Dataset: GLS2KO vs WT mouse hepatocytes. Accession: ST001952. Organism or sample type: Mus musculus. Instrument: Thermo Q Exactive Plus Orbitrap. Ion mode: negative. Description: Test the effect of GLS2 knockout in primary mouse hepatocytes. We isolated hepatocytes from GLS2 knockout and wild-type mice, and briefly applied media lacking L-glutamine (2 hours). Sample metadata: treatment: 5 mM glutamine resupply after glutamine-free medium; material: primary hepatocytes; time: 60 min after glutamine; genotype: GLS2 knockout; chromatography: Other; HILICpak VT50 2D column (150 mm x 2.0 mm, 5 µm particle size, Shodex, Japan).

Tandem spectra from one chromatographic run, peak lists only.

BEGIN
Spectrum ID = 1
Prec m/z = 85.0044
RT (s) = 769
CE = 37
mz	Int.
85.005	999
57.993	66
72.597	11
END

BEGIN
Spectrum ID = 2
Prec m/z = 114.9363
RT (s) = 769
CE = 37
mz	Int.
114.936	999
73.041	52
103.096	21
88.906	19
END

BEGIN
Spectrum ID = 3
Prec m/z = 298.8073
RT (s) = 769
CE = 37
mz	Int.
126.905	999
61.244	106
263.541	104
103.986	102
81.181	99
66.417	98
95.724	90
54.826	89
53.901	88
85.306	85
END

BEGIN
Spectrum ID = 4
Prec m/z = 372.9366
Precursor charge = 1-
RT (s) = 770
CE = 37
mz	Int.
126.905	999
END

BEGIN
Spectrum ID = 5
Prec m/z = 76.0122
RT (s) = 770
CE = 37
mz	Int.
76.012	999
71.193	708
53.784	122
66.392	120
64.751	115
56.835	114
68.588	114
END

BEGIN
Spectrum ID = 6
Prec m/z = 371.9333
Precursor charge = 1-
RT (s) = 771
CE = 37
mz	Int.
126.905	999
END

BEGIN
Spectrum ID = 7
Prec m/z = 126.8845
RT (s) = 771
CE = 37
mz	Int.
126.905	999
127.049	5
END

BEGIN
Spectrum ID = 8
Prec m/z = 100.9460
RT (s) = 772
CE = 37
mz	Int.
100.946	999
84.951	39
57.034	5
END

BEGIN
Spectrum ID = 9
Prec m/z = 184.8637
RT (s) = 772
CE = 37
mz	Int.
126.905	999
184.864	402
148.142	31
END

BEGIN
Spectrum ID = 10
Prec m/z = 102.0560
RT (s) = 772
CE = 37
mz	Int.
102.056	999
72.359	266
74.236	118
END

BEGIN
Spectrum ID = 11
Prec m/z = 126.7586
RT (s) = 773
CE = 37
mz	Int.
126.905	999
END

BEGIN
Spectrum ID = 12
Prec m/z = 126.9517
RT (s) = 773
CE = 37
mz	Int.
126.905	999
127.049	7
END

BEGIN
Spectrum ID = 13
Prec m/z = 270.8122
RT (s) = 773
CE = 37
mz	Int.
126.905	999
71.097	33
END

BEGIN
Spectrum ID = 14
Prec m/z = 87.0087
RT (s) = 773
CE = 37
mz	Int.
68.133	999
75.100	926
END

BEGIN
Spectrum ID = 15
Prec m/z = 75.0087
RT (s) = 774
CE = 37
mz	Int.
75.009	999
72.993	74
END

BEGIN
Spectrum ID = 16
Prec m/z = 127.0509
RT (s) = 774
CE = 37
mz	Int.
126.905	999
END

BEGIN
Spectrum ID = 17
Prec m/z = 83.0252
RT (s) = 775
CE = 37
mz	Int.
83.025	999
72.230	20
51.312	14
END

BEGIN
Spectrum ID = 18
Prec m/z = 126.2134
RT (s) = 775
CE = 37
mz	Int.
126.213	999
84.340	184
54.767	157
65.998	156
END

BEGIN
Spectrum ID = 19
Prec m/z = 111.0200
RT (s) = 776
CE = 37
mz	Int.
71.037	999
111.020	859
52.810	196
53.670	196
89.577	194
51.958	186
END

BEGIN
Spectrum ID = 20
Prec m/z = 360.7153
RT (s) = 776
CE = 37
mz	Int.
134.047	999
360.715	276
126.905	268
78.959	260
110.985	217
152.996	85
107.037	27
END

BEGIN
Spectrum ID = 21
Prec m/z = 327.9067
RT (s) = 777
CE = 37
mz	Int.
126.905	999
END

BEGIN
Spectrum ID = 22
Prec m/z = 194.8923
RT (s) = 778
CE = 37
mz	Int.
126.905	999
194.893	34
71.633	23
END

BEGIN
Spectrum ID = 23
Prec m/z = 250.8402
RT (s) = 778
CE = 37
mz	Int.
100.946	999
250.840	176
126.905	115
END

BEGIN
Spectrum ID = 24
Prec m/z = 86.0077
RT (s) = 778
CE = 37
mz	Int.
86.008	999
67.558	205
56.787	190
57.170	186
65.521	182
68.580	161
END

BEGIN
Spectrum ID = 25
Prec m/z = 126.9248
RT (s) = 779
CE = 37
mz	Int.
126.905	999
127.052	11
END

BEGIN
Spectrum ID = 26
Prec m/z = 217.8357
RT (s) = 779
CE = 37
mz	Int.
217.836	999
126.905	622
55.068	44
92.009	42
93.079	39
50.914	39
51.067	38
END

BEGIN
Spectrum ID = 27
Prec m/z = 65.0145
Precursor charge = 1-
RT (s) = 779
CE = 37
mz	Int.
65.014	999
64.007	55
END

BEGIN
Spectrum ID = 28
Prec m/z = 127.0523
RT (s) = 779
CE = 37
mz	Int.
126.905	999
END

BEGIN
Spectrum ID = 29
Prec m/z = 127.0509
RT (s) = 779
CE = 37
mz	Int.
126.905	999
127.048	8
END

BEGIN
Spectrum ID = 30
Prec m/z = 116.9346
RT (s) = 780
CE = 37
mz	Int.
116.935	999
73.029	552
90.010	300
END

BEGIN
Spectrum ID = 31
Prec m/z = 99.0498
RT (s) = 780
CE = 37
mz	Int.
82.954	999
END

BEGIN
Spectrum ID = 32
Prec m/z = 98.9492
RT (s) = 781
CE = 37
mz	Int.
98.949	999
82.954	42
END

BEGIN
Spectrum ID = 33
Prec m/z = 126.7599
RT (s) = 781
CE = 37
mz	Int.
126.905	999
END

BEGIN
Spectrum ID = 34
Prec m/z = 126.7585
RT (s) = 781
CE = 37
mz	Int.
126.905	999
END

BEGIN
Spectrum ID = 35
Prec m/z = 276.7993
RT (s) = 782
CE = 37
mz	Int.
276.800	999
126.905	897
END

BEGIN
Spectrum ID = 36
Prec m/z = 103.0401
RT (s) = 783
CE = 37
mz	Int.
59.014	999
103.040	58
72.810	25
END

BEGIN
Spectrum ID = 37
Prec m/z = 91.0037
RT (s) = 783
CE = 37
mz	Int.
50.003	999
75.018	484
56.900	450
82.955	433
86.934	411
70.093	406
END

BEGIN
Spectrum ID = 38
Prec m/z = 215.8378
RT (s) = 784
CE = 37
mz	Int.
215.838	999
126.905	471
137.005	19
56.085	16
END

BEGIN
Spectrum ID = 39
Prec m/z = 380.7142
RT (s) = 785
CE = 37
mz	Int.
126.905	999
380.715	147
END

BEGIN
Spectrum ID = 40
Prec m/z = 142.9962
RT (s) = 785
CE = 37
mz	Int.
75.009	999
116.025	160
72.895	154
65.015	97
88.118	94
END

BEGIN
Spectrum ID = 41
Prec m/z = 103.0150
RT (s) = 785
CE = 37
mz	Int.
59.014	999
95.198	28
78.869	27
89.794	27
93.345	26
66.783	23
END

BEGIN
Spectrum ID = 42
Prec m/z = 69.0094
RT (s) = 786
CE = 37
mz	Int.
69.009	999
63.625	21
62.716	21
54.165	20
END

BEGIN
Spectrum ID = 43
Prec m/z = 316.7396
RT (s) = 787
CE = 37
mz	Int.
316.740	999
126.905	313
112.985	37
247.802	16
END

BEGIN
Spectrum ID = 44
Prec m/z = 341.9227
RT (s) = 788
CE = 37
mz	Int.
126.905	999
END

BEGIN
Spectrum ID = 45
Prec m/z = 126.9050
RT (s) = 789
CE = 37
mz	Int.
126.905	999
END

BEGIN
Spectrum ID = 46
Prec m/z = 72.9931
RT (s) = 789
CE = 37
mz	Int.
72.993	999
71.179	189
53.002	180
END

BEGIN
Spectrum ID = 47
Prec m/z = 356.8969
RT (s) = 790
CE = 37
mz	Int.
126.905	999
101.593	23
72.360	21
END

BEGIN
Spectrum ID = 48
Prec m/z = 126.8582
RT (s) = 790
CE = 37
mz	Int.
126.905	999
END

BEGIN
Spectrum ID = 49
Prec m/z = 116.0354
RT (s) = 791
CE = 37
mz	Int.
89.015	999
83.074	55
54.064	51
END

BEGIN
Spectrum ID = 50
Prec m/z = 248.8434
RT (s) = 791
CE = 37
mz	Int.
98.949	999
248.843	195
126.905	102
112.986	32
END

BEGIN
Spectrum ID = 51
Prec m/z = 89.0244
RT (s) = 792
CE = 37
mz	Int.
89.025	999
72.061	154
52.429	77
73.737	70
65.528	68
END

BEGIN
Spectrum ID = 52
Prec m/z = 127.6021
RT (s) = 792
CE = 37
mz	Int.
111.646	999
89.271	927
94.971	805
END

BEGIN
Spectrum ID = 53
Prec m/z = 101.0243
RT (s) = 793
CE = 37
mz	Int.
84.951	999
END

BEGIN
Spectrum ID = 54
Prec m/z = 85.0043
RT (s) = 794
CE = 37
mz	Int.
85.004	999
57.993	67
END

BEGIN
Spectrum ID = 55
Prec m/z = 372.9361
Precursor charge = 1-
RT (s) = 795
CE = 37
mz	Int.
126.905	999
END

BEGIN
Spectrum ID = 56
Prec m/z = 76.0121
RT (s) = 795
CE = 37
mz	Int.
76.012	999
71.192	526
59.443	81
END

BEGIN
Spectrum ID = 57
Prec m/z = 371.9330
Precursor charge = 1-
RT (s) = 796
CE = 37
mz	Int.
126.905	999
END

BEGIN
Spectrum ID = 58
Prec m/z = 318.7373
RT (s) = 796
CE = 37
mz	Int.
318.738	999
126.905	235
71.027	136
71.031	74
80.113	34
END

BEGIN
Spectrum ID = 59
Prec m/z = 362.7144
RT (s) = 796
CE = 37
mz	Int.
362.715	999
126.905	722
137.602	100
202.362	85
61.451	80
160.640	79
92.834	79
246.314	76
116.441	76
111.233	73
100.225	69
64.755	63
END

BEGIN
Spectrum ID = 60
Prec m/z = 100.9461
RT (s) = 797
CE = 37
mz	Int.
100.946	999
84.951	38
57.034	7
END

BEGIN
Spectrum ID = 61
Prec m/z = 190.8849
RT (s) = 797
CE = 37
mz	Int.
190.885	999
174.890	351
140.415	30
74.762	28
58.661	26
74.566	26
115.735	26
53.390	25
94.739	24
59.042	23
END

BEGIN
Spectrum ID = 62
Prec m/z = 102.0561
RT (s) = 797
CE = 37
mz	Int.
102.056	999
71.324	440
71.320	358
61.045	154
96.858	141
END

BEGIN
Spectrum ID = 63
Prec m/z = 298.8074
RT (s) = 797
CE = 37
mz	Int.
126.905	999
153.199	187
291.866	186
69.034	165
138.084	155
END

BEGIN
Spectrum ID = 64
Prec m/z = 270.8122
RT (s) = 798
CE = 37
mz	Int.
126.905	999
71.096	44
END

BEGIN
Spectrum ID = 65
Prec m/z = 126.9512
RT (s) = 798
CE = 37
mz	Int.
126.905	999
END

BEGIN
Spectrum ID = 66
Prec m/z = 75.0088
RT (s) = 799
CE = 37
mz	Int.
75.009	999
72.993	58
END

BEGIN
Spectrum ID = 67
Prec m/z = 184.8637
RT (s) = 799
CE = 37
mz	Int.
126.905	999
184.864	428
156.850	26
END

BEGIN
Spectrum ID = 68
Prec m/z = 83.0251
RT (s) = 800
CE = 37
mz	Int.
83.025	999
72.232	19
67.033	11
END

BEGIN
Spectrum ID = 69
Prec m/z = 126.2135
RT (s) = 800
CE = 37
mz	Int.
61.926	999
63.890	875
63.010	845
END

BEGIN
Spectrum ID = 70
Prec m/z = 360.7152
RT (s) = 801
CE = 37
mz	Int.
360.716	999
126.905	938
134.047	385
78.959	91
END

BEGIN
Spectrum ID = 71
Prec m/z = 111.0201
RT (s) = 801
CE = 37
mz	Int.
111.020	999
102.535	203
69.978	190
END

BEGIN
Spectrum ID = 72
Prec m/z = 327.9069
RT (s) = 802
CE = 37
mz	Int.
126.905	999
END

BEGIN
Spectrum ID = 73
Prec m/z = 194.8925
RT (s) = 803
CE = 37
mz	Int.
126.905	999
194.893	43
END

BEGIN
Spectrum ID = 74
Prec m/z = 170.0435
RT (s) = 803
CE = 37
mz	Int.
102.056	999
170.047	80
143.037	52
159.145	42
65.032	38
END

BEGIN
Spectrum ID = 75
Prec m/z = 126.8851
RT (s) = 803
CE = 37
mz	Int.
126.905	999
END

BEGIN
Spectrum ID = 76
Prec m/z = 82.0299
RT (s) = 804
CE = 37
mz	Int.
82.030	999
54.894	181
72.878	166
END

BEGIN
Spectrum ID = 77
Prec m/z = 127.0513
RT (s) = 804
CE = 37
mz	Int.
126.905	999
END

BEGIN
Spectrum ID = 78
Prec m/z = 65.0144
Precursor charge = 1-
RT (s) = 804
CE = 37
mz	Int.
65.014	999
64.007	61
END

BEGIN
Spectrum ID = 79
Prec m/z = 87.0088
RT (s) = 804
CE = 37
mz	Int.
57.729	999
56.484	773
END

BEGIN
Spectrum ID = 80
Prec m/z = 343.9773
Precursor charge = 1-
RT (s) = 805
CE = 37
mz	Int.
98.949	999
126.905	51
295.956	46
82.954	39
84.057	36
77.065	35
END

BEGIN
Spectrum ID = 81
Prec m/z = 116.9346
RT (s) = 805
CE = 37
mz	Int.
116.935	999
73.029	467
90.010	324
80.877	38
END

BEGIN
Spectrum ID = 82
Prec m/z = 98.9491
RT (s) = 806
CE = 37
mz	Int.
98.949	999
82.954	47
END

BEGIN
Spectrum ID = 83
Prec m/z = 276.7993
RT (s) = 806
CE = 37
mz	Int.
126.905	999
276.799	891
END

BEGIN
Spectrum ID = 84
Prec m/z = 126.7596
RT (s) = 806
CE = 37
mz	Int.
126.905	999
127.050	8
END

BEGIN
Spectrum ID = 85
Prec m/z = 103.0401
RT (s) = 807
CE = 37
mz	Int.
59.014	999
103.040	34
END

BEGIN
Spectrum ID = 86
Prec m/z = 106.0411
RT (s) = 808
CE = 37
mz	Int.
106.041	999
65.014	166
50.911	26
100.530	25
END

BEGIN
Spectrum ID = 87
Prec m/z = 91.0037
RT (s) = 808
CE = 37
mz	Int.
72.357	999
50.003	998
61.478	694
75.561	671
70.931	660
END

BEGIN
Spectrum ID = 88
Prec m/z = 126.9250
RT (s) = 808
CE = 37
mz	Int.
126.905	999
END

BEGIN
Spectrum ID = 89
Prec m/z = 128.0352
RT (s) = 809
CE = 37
mz	Int.
128.036	999
75.421	94
110.554	80
51.752	77
END

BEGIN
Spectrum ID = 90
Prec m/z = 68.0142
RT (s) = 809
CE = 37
mz	Int.
68.014	999
50.003	794
65.999	24
52.323	17
62.417	17
END

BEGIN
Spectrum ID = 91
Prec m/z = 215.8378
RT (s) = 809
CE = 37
mz	Int.
215.838	999
126.905	497
85.941	12
END
